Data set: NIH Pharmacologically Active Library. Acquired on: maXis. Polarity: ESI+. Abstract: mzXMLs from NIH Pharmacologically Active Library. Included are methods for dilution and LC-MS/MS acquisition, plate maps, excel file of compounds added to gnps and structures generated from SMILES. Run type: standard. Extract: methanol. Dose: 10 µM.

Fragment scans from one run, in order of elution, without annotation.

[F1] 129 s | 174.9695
major (>25%): m/z 114.0984 / 116.9393 / 121.8587 / 134.9379 / 138.9534 / 140.9383 / 156.9627

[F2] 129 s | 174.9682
major (>25%): m/z 83.9314 / 114.0944 / 120.9398 / 138.9449 / 139.9499 / 156.0985 / 156.9595 / 158.9739 / 170.0494 / 174.9716
minor (<25%): m/z 150.8857

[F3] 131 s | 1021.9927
major (>25%): m/z 101.9516 / 107.9623 / 113.0739 / 131.8393 / 191.9272 / 441.2907 / 580.5355 / 638.6547 / 685.3731 / 709.2288 / 774.6562 / 783.6623 / 788.9924 / 790.9337 / 839.8235 / 924.1328 / 943.9907 / 949.0274 / 1001.9250
minor (<25%): m/z 579.1121 / 611.7715 / 682.6142 / 713.1089 / 724.5447 / 737.6978 / 756.6088

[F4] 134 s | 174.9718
major (>25%): m/z 94.9437 / 107.1448 / 112.9680 / 120.9496 / 138.9487 / 139.9476 / 156.9642 / 174.9720
minor (<25%): m/z 128.8984 / 155.2046

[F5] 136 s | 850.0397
major (>25%): m/z 299.9283 / 605.0844 / 698.6456 / 808.0024
minor (<25%): m/z 134.9888 / 202.1152 / 208.9606 / 290.0796 / 372.8805 / 510.7473 / 534.6957 / 602.3945 / 675.9861 / 693.9869 / 791.4818 / 807.9506 / 812.9261 / 835.8419

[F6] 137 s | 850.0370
major (>25%): m/z 466.7343 / 474.8837 / 807.9973
minor (<25%): m/z 323.3929 / 328.0123 / 353.2261 / 426.8066 / 451.9578 / 484.7894 / 675.9739 / 676.4708 / 692.2003 / 693.7198 / 808.9474 / 827.3589

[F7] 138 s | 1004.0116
major (>25%): m/z 172.0357 / 574.8185 / 584.7583 / 751.7545 / 844.9703 / 942.6057 / 943.9998 / 944.1279 / 944.9721 / 945.0300 / 987.5677
minor (<25%): m/z 457.7094 / 894.5669

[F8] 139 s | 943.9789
major (>25%): m/z 133.9777 / 396.8247 / 477.9156 / 498.9897 / 544.6969 / 613.8156 / 627.7405 / 752.6985 / 755.3110 / 757.7307 / 833.8459 / 902.0113 / 941.0109 / 943.9920
minor (<25%): m/z 135.0049 / 176.8595 / 406.0165 / 537.8481 / 667.3897 / 741.8167 / 759.7593 / 777.6720 / 818.0526 / 824.2809

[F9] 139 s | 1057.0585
major (>25%): m/z 107.9602 / 136.0707 / 137.0746 / 139.0495 / 281.0421 / 523.9890 / 834.5760 / 940.4919 / 943.9868 / 944.0818 / 944.9493 / 945.0005 / 1005.9790
minor (<25%): m/z 140.0606 / 521.7225 / 746.2469 / 799.2334 / 851.6016 / 896.8002 / 898.2015 / 941.0719 / 943.6014 / 945.1428 / 950.0354 / 959.3925 / 992.8972 / 1010.0993 / 1021.9315

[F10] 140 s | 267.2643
major (>25%): m/z 134.9355 / 134.9586 / 156.0388 / 168.9248 / 218.9428 / 223.1151 / 244.8974 / 264.9169
minor (<25%): m/z 134.8974 / 186.9276

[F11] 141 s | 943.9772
major (>25%): m/z 161.0106 / 413.8383 / 440.7928 / 461.2332 / 475.8292 / 485.8281 / 498.5007 / 544.7665 / 545.9750 / 648.9817 / 672.9597 / 770.0034 / 785.6907 / 868.6992 / 901.9693 / 921.9728 / 924.8699 / 943.9819
minor (<25%): m/z 143.9169 / 426.1444 / 550.5376 / 680.7529 / 684.3929 / 714.9323 / 753.6652 / 810.8555 / 910.9641 / 916.4330

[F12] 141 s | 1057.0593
major (>25%): m/z 136.0736 / 943.9886 / 944.9999
minor (<25%): m/z 136.1404 / 389.1228 / 457.8283 / 556.3250 / 581.8063 / 642.2150 / 650.6357 / 671.8293 / 767.9280 / 820.5706 / 822.8757 / 838.8767 / 887.4012 / 904.8409 / 909.8651 / 927.1170 / 937.6921 / 941.1634 / 945.9766 / 947.0038 / 947.7145 / 950.8113 / 987.5982 / 992.9221 / 1021.9440

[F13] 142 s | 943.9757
major (>25%): m/z 133.9823 / 285.8844 / 301.0771 / 301.2014 / 430.8785 / 433.8832 / 498.5051 / 543.8749 / 571.7586 / 588.3202 / 598.6871 / 631.0012 / 631.7263 / 632.6071 / 684.5753 / 700.7617 / 714.6396 / 725.9428 / 745.6869 / 780.7444 / 818.9522 / 847.4420 / 902.0411 / 921.9244 / 936.7355
minor (<25%): m/z 468.6601

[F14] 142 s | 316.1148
major (>25%): m/z 105.0475 / 105.0679 / 107.0500 / 108.0574 / 123.0833 / 126.0333 / 126.0579 / 135.0858 / 150.9517 / 155.0112 / 160.0775 / 173.9177 / 176.1059 / 184.1757 / 186.8406 / 197.0873 / 228.8870 / 230.0297 / 238.1296 / 259.8969 / 260.0549 / 272.1018 / 302.0864
minor (<25%): m/z 119.0842 / 127.9803 / 261.0501 / 262.2929 / 300.0970

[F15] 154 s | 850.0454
major (>25%): m/z 114.0815 / 299.9250 / 319.9303 / 322.8706 / 393.1897 / 411.9419 / 431.9414 / 535.6260 / 544.0797 / 574.8807 / 589.6346 / 592.7949 / 654.4090 / 676.0050 / 677.9988 / 791.3702 / 808.0034 / 808.9893 / 811.0037
minor (<25%): m/z 451.9536 / 544.9622 / 554.6790 / 563.9569 / 582.8156 / 583.8059 / 731.7739 / 734.7004 / 809.0607

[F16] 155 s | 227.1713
major (>25%): m/z 113.9943 / 114.0925 / 156.9727 / 184.9773
minor (<25%): m/z 47.9676 / 82.0368 / 97.0695 / 120.9552 / 136.9756 / 142.0654 / 160.8921 / 163.9691 / 180.9568 / 196.1052 / 196.9115

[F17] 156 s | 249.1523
major (>25%): m/z 136.0735
minor (<25%): m/z 100.9752 / 106.9554 / 128.0750 / 138.9675 / 170.0444 / 230.9243 / 239.9424

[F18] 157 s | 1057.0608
major (>25%): m/z 136.0748 / 436.8905 / 943.9880
minor (<25%): m/z 91.8622 / 137.0758 / 157.0126 / 410.2309 / 470.1332 / 566.7681 / 588.5139 / 649.6620 / 660.6663 / 693.6107 / 787.0256 / 797.3615 / 807.7082 / 838.7796 / 839.6661 / 871.5594 / 880.1064 / 923.0135 / 936.1579 / 944.0732 / 944.9980 / 945.2066 / 945.3090 / 945.9960 / 946.6925

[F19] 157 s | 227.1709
major (>25%): m/z 114.0918
minor (<25%): m/z 49.9803 / 70.0173 / 96.0603 / 96.0778 / 98.0722 / 104.9497 / 113.9901 / 115.0940 / 120.9508 / 151.0790 / 155.0683 / 171.0946 / 195.9100

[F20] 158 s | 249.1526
major (>25%): m/z 136.0735 / 137.0770
minor (<25%): m/z 92.1179 / 131.9763 / 132.0518 / 151.0716 / 174.9851 / 181.0343 / 204.0268

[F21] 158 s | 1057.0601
major (>25%): m/z 136.0709 / 943.9885
minor (<25%): m/z 135.0049 / 137.0803 / 505.8424 / 506.9128 / 546.0262 / 640.8793 / 643.8404 / 677.9568 / 693.8084 / 789.7186 / 805.9606 / 834.7947 / 844.6633 / 844.8426 / 846.0579 / 860.2782 / 892.8469 / 899.8786 / 908.4850 / 923.7023 / 927.0264 / 930.2349 / 944.9349 / 944.9987 / 945.6448 / 955.4818

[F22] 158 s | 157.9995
major (>25%): m/z 99.0503 / 106.9903 / 115.0443 / 115.9641 / 148.9507

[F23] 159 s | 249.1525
major (>25%): m/z 136.0729
minor (<25%): m/z 75.9835 / 89.9039 / 89.9303 / 93.9262 / 97.0067 / 129.0679 / 138.0748 / 138.1216 / 151.8627 / 152.0345 / 152.9488 / 154.0832 / 168.0360

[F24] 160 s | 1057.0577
major (>25%): m/z 133.9800 / 136.0715 / 594.7051 / 943.9802 / 944.9954 / 946.9792
minor (<25%): m/z 204.0665 / 362.3894 / 540.7461 / 601.5638 / 633.8591 / 649.7018 / 668.7014 / 695.3975 / 695.6705 / 742.7817 / 871.7700 / 876.3893 / 925.3602 / 943.7785 / 944.0925 / 944.1943 / 944.9100 / 945.8096 / 945.9566 / 1021.9121 / 1039.9530 / 1042.4900

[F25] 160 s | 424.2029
major (>25%): m/z 142.9848 / 149.0162 / 152.0369 / 157.0174 / 170.0442 / 171.0475 / 192.0510 / 198.0440 / 199.0481 / 216.0512 / 217.0638 / 234.0606 / 313.1768
minor (<25%): m/z 114.0898 / 208.2073 / 216.0807 / 270.8850 / 311.1407 / 318.8592 / 322.9525 / 329.1232 / 341.9415 / 382.0370

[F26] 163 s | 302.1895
major (>25%): m/z 102.0910 / 123.1167 / 128.1042 / 258.7367
minor (<25%): m/z 92.0416 / 101.0171 / 103.0942 / 124.1212 / 126.9467 / 199.9788 / 202.0897 / 216.9448 / 221.9217 / 223.0944 / 245.8890 / 255.8760 / 285.0068

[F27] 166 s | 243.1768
major (>25%): m/z 52.9805 / 102.0913 / 103.0943 / 123.1199 / 145.0472 / 165.1078 / 184.1711 / 193.1313 / 202.1052
minor (<25%): m/z 46.0529 / 98.0998 / 101.0192 / 107.9747 / 112.9871 / 128.1066 / 135.0351 / 136.9337 / 146.0477 / 162.0784 / 165.0464 / 165.1948 / 166.9827 / 167.0856 / 202.0474 / 213.1418 / 216.8512 / 228.1922 / 239.2184

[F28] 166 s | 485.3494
major (>25%): m/z 53.9498 / 71.9964 / 74.9616 / 83.1130 / 102.0905 / 103.0882 / 123.1144 / 145.0487 / 162.0787 / 184.1677 / 185.1713 / 202.1040 / 285.2490 / 296.8719 / 302.1867 / 302.2108 / 303.2021 / 310.8673 / 324.1164 / 324.1989 / 345.2366 / 355.9810 / 358.2227 / 385.2560 / 386.2624 / 387.2723 / 410.8278 / 485.3454

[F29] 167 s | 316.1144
major (>25%): m/z 105.0313 / 114.0134 / 120.0790 / 126.0144 / 129.0681 / 131.0884 / 144.0580 / 154.0266 / 158.9289 / 163.1113 / 167.9743 / 168.0324 / 185.9332 / 191.9134 / 198.0891 / 214.0407 / 217.0417 / 245.0036 / 256.7174 / 258.2313 / 259.9100 / 260.0605 / 261.0632 / 262.0590 / 262.9286 / 272.1842 / 278.9109 / 289.8696

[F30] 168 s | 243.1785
major (>25%): m/z 70.0156 / 99.0432 / 102.0780 / 102.0843 / 102.0930 / 103.0963 / 112.9490 / 123.1165 / 124.1190 / 128.1077 / 144.0675 / 145.0494 / 158.9188 / 170.0262 / 184.1651 / 202.1080 / 203.1125 / 234.9432
minor (<25%): m/z 184.0921

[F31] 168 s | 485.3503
major (>25%): m/z 102.0901 / 103.0942 / 124.1190 / 184.1721 / 189.0454 / 302.2146 / 306.0675 / 314.8983 / 325.2173 / 340.2252 / 342.8921 / 345.2258 / 347.1214 / 351.9665 / 385.2720 / 392.8502 / 485.3451
minor (<25%): m/z 139.8841 / 145.0415 / 184.9303 / 202.1095 / 368.8979 / 431.9330 / 473.1415

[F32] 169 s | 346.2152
major (>25%): m/z 47.0047 / 102.0913 / 123.1188 / 128.1049 / 136.9360 / 145.0487 / 148.9581 / 158.0418 / 172.0409 / 178.8877 / 187.0285 / 276.1058
minor (<25%): m/z 129.1065 / 146.1222

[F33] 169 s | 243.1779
major (>25%): m/z 102.0908
minor (<25%): m/z 91.0494 / 93.0660 / 95.0854 / 103.0599 / 103.0952 / 103.9976 / 108.9905 / 116.9673 / 119.0278 / 123.1139 / 124.1198 / 127.8858 / 128.0637 / 128.1089 / 168.9198 / 184.1678 / 185.1713 / 194.9389 / 196.9701 / 202.9906

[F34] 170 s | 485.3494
major (>25%): m/z 102.0919 / 103.0963 / 114.0900 / 123.1144 / 128.1005 / 140.0631 / 184.1732 / 205.0945 / 290.9045 / 302.0452 / 302.1836 / 302.2078 / 303.2224 / 323.3715 / 370.8771 / 385.2343 / 407.5022 / 429.7683 / 479.1570 / 485.3499
minor (<25%): m/z 223.2075 / 296.0545 / 392.9371

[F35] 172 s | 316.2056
major (>25%): m/z 99.0415 / 114.0135 / 154.0169 / 159.0647 / 216.1231 / 217.1193
minor (<25%): m/z 50.0042 / 75.0806 / 102.0923 / 106.0608 / 110.0947 / 115.0396 / 116.0415 / 116.1118 / 121.0625 / 123.0769 / 129.0627 / 135.0953 / 144.0605 / 160.0677 / 161.0816 / 170.0808 / 187.0341 / 196.0706 / 196.9786 / 206.0678 / 260.0662 / 298.2109

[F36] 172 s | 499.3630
major (>25%): m/z 95.0816 / 116.1097 / 117.1095 / 123.1166 / 141.1323 / 144.9290 / 184.1706 / 282.2517 / 294.8965 / 299.2740 / 302.1943 / 311.1869 / 324.2358 / 328.7988 / 332.8716 / 399.2913 / 400.2863 / 400.3221 / 407.8962 / 424.3186 / 425.3073 / 483.2395
minor (<25%): m/z 136.0687 / 142.1129 / 185.1903 / 198.1788 / 268.3363 / 359.2708

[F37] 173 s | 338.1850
major (>25%): m/z 111.1078 / 140.8959 / 184.1678 / 224.0976 / 242.9270 / 269.9298
minor (<25%): m/z 271.7576

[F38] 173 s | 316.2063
major (>25%): m/z 102.0912 / 115.0409 / 116.1066 / 117.0083 / 119.0835 / 155.0687 / 159.0639 / 176.0943 / 197.0787 / 216.1230
minor (<25%): m/z 93.0642 / 99.0448 / 102.0119 / 105.0722 / 117.0665 / 123.1142 / 128.1111 / 138.0751 / 145.0674 / 154.0182 / 157.9169 / 176.9444 / 218.1223 / 231.0424 / 260.0738 / 272.0727 / 301.0948 / 303.0493

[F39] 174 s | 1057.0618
major (>25%): m/z 136.0709 / 713.1730 / 943.9916 / 945.0052 / 945.7808
minor (<25%): m/z 97.9009 / 257.9884 / 301.2088 / 315.1884 / 423.8432 / 615.8153 / 619.7384 / 676.7715 / 696.7222 / 705.7509 / 756.8500 / 813.9658 / 830.6662 / 871.8303 / 873.6473 / 907.6047 / 912.6546 / 917.9476 / 944.1454 / 947.0606 / 947.7642 / 973.5390 / 1035.4731

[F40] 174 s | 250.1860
major (>25%): m/z 93.0661 / 102.0914 / 103.0964 / 104.0931 / 106.0722 / 116.1077 / 119.0822 / 120.9509 / 122.0962 / 136.0687 / 154.0909 / 170.9151 / 178.9038 / 185.0089 / 198.0836 / 212.9909
minor (<25%): m/z 101.0192 / 118.0159 / 145.0560 / 198.9333 / 206.0678 / 211.1358 / 211.8653 / 211.8856

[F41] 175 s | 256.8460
major (>25%): m/z 99.0385 / 102.0909 / 112.0308 / 123.1165 / 126.0625 / 145.0490 / 198.9288 / 202.1023 / 227.1410
minor (<25%): m/z 98.0585 / 121.0998 / 128.1111 / 128.9506 / 129.1179 / 147.0549 / 162.0761 / 166.0504 / 166.1633 / 169.0907 / 169.8343 / 170.0315 / 171.8871 / 183.9195 / 204.8439 / 228.1171 / 245.2281 / 250.0925

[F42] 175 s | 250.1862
major (>25%): m/z 102.0908 / 116.1067 / 123.1128
minor (<25%): m/z 58.0739 / 82.1125 / 92.9508 / 99.0443 / 103.0982 / 115.8377 / 116.9307 / 117.1118 / 121.1040 / 122.9443 / 123.1320 / 123.1474 / 124.1168 / 128.1065 / 132.0815 / 138.9580 / 142.1246 / 154.9369 / 180.9245 / 193.1339 / 198.9106 / 204.0865 / 216.9418 / 233.1222 / 234.9339

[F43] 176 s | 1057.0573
major (>25%): m/z 137.0710 / 637.6988 / 687.7037 / 859.3679 / 943.9954
minor (<25%): m/z 133.1427 / 136.0716 / 417.8405 / 641.7311 / 644.1941 / 650.8695 / 663.4211 / 663.7185 / 676.6878 / 708.9048 / 735.9089 / 738.6814 / 739.8450 / 761.5325 / 761.6699 / 888.5522 / 890.9924 / 944.9595 / 945.0332 / 945.9755 / 947.8435 / 1004.9568 / 1054.7108

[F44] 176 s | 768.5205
major (>25%): m/z 78.9245 / 89.9341 / 102.0882 / 123.1143 / 153.1631 / 184.1731 / 185.1725 / 203.1039 / 303.2118 / 325.1562 / 350.2209 / 385.2567 / 386.2613 / 399.9076 / 401.8364 / 411.2915 / 464.8696 / 469.3348 / 496.9023 / 531.2355 / 558.7974 / 566.3555 / 585.3984 / 653.7315 / 678.0088 / 705.5331
minor (<25%): m/z 272.2858 / 302.3771

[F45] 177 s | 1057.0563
major (>25%): m/z 136.0730 / 543.3408 / 562.6756 / 694.6572 / 879.8155 / 943.9889
minor (<25%): m/z 124.1033 / 158.9637 / 459.3368 / 513.2416 / 671.0861 / 691.7750 / 734.1219 / 762.6525 / 774.6491 / 789.7793 / 814.8157 / 820.0568 / 864.8134 / 869.9191 / 902.5305 / 924.6694 / 944.9856 / 945.0042 / 945.1725 / 991.0344 / 995.9529 / 1013.9227

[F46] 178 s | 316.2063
major (>25%): m/z 102.0923 / 123.1156 / 260.0515
minor (<25%): m/z 55.8908 / 58.9340 / 95.0872 / 99.0453 / 101.0150 / 102.0620 / 103.0355 / 103.0951 / 115.0386 / 123.0826 / 126.0064 / 126.0444 / 128.1066 / 131.0840 / 136.0963 / 145.0470 / 187.0146 / 202.1122 / 202.1857 / 211.1267 / 214.7631 / 231.0420 / 244.0352 / 246.1542 / 307.7793

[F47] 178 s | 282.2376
major (>25%): m/z 99.0454 / 109.0860 / 136.0754 / 138.1280 / 139.0894 / 139.1307 / 145.0509 / 171.1004 / 184.1009
minor (<25%): m/z 90.9714 / 96.0816 / 102.0982 / 123.1186 / 140.1500 / 156.1382 / 202.1122 / 228.1166 / 241.1182 / 252.1548

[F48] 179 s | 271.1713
major (>25%): m/z 99.0462 / 102.0918 / 106.9512 / 115.8483 / 116.9284 / 128.1019 / 130.0670 / 138.9579 / 140.9476 / 144.0960 / 145.0443 / 162.0730 / 167.0699 / 184.1027 / 203.1122 / 228.1166 / 246.1401
minor (<25%): m/z 145.0622 / 168.9221 / 213.1357

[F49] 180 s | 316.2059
major (>25%): m/z 102.0907 / 123.1166 / 128.1110 / 262.0540
minor (<25%): m/z 95.0833 / 102.0017 / 105.0383 / 107.0480 / 108.0553 / 115.0400 / 116.0391 / 117.0684 / 119.0820 / 120.0911 / 123.0723 / 124.1189 / 135.0812 / 137.0850 / 154.0165 / 161.0813 / 168.0773 / 193.9618 / 197.0783 / 232.8791 / 238.1296 / 243.9483 / 246.1293 / 271.1701

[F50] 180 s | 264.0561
major (>25%): m/z 125.0164 / 127.0133 / 145.0465
minor (<25%): m/z 51.9094 / 64.0669 / 101.9514 / 102.0879 / 114.0920 / 116.1050 / 120.9791 / 123.1163 / 124.0435 / 124.1234 / 133.0876 / 142.1245 / 146.0523 / 154.0437 / 155.0359 / 176.9785 / 183.0591 / 197.9292 / 202.1028 / 204.1348 / 207.1804 / 208.9230 / 228.1197 / 234.9552 / 256.9244

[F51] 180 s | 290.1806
major (>25%): m/z 84.0555 / 99.0285 / 102.0914 / 123.1149 / 128.1132 / 140.1477 / 143.0919 / 144.1749 / 145.0498 / 145.0701 / 147.0571 / 148.1113 / 168.1548 / 187.0937 / 202.1094 / 216.9271 / 245.1422
minor (<25%): m/z 145.1732 / 198.9330
